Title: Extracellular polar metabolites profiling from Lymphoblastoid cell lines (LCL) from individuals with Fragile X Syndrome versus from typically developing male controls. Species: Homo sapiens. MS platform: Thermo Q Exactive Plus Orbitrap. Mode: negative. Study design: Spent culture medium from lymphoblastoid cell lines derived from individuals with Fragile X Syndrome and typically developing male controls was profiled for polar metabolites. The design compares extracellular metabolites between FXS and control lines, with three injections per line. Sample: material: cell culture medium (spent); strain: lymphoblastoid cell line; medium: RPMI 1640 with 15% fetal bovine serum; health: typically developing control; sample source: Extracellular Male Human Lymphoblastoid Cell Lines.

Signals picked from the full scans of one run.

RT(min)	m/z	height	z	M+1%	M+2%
9.87	78.958	8.2e6	-	-	-
9.87	178.883	3.9e6	-	-	-
9.87	197.894	1.5e6	-	-	-
9.87	80.964	5.5e5	-	-	-
9.87	179.884	4.7e5	1	10	-
9.87	254.913	4.7e5	-	-	-
9.94	296.820	6.6e5	1	25	7
9.97	107.035	2.0e6	-	-	-
9.99	78.958	4.8e6	-	-	-
10.18	91.029	4.8e5	-	-	-
10.21	106.040	3.6e6	-	-	-
10.35	106.040	4.5e6	-	-	-
10.35	145.051	1.0e6	1	8	-
10.35	131.035	7.9e5	1	7	-
10.35	91.029	5.9e5	1	6	-
10.35	134.035	5.3e5	-	-	-
10.35	122.035	5.3e5	-	-	-
10.35	148.051	5.0e5	-	-	-
10.35	121.051	4.8e5	-	-	-
10.40	94.979	1.9e6	-	-	-
10.40	199.969	1.6e6	1	4	9
10.40	80.964	5.2e5	-	-	-
10.55	194.905	2.3e6	-	-	-
10.67	89.023	1.3e6	-	-	-
10.67	109.039	9.7e5	-	-	-
10.69	96.959	3.3e6	-	-	-
10.74	98.954	5.5e5	-	-	-
10.79	94.979	2.1e6	-	-	-
10.82	196.885	2.3e6	-	-	-
10.82	109.039	1.1e6	-	-	-
10.86	259.839	3.3e6	-	-	-
10.86	136.890	6.0e5	-	-	-
10.86	129.018	5.6e5	-	-	-
10.89	194.927	1.2e7	1	0	9
10.89	98.954	2.3e6	-	-	-
10.89	134.893	1.8e6	-	-	-
10.89	216.981	1.1e6	-	-	-
10.89	138.969	5.4e5	-	-	-
10.91	96.959	5.1e7	-	-	-
10.94	93.033	7.0e5	-	-	-
10.94	91.029	5.9e5	-	-	-
10.96	106.040	4.8e6	1	5	3
10.96	107.035	3.1e6	1	5	-
10.96	216.909	1.5e6	-	-	-
10.96	132.056	1.3e6	1	6	-
10.96	129.018	1.3e6	-	-	-
10.96	145.051	1.3e6	1	8	-
10.96	109.039	1.1e6	-	-	-
10.96	131.035	1.1e6	1	5	18
10.96	118.040	6.7e5	-	-	-
10.96	157.051	6.5e5	-	-	-
10.96	148.050	6.2e5	-	-	-
10.96	83.024	6.0e5	-	-	-
10.96	122.035	5.9e5	-	-	-
10.96	90.008	5.8e5	-	-	-
10.96	130.040	5.6e5	-	-	-
10.96	171.067	5.3e5	-	-	-
10.96	80.964	5.3e5	-	-	-
10.96	133.051	5.0e5	-	-	-
10.96	134.035	4.9e5	-	-	-
10.96	163.061	4.8e5	-	-	-
10.96	120.055	4.8e5	-	-	-
10.96	136.050	4.6e5	-	-	-
10.98	96.959	4.3e7	-	-	-
11.01	173.008	2.1e6	1	7	-
11.01	85.028	6.1e5	1	5	-
11.03	111.007	1.0e6	1	6	-
11.06	191.019	6.5e6	1	7	1
11.06	96.968	1.5e6	-	-	-
11.23	94.979	2.5e6	-	-	-
11.33	91.029	5.5e5	-	-	-
11.35	83.024	8.4e5	-	-	-
11.50	78.958	6.3e5	-	-	-
11.50	80.964	4.9e5	-	-	-
11.52	83.024	7.0e5	-	-	-
11.57	131.081	1.7e7	1	6	-
11.64	94.979	3.6e6	-	-	-
11.76	94.979	3.6e6	-	-	-
11.76	109.039	1.1e6	-	-	-
11.76	83.024	6.4e5	-	-	-
11.91	93.033	6.2e5	-	-	-
11.93	78.958	5.7e5	-	-	-
11.93	91.029	4.9e5	1	5	-
11.98	109.039	8.9e5	-	-	-
11.98	83.024	6.6e5	-	-	-
12.01	89.023	9.0e5	-	-	-
12.01	96.968	8.1e5	-	-	-
12.06	94.979	3.7e6	-	-	-
12.08	78.958	5.1e5	-	-	-
12.13	80.964	5.0e5	-	-	-
12.15	83.024	4.9e5	-	-	-
12.23	94.979	3.9e6	-	-	-
12.23	89.023	8.2e5	-	-	-
12.37	109.039	8.6e5	-	-	-
12.37	83.024	6.8e5	-	-	-
12.45	94.979	4.2e6	-	-	-
12.52	96.968	6.8e5	-	-	-
12.52	80.964	4.9e5	-	-	-
12.61	145.097	9.9e6	1	7	-
12.61	109.039	1.1e6	-	-	-
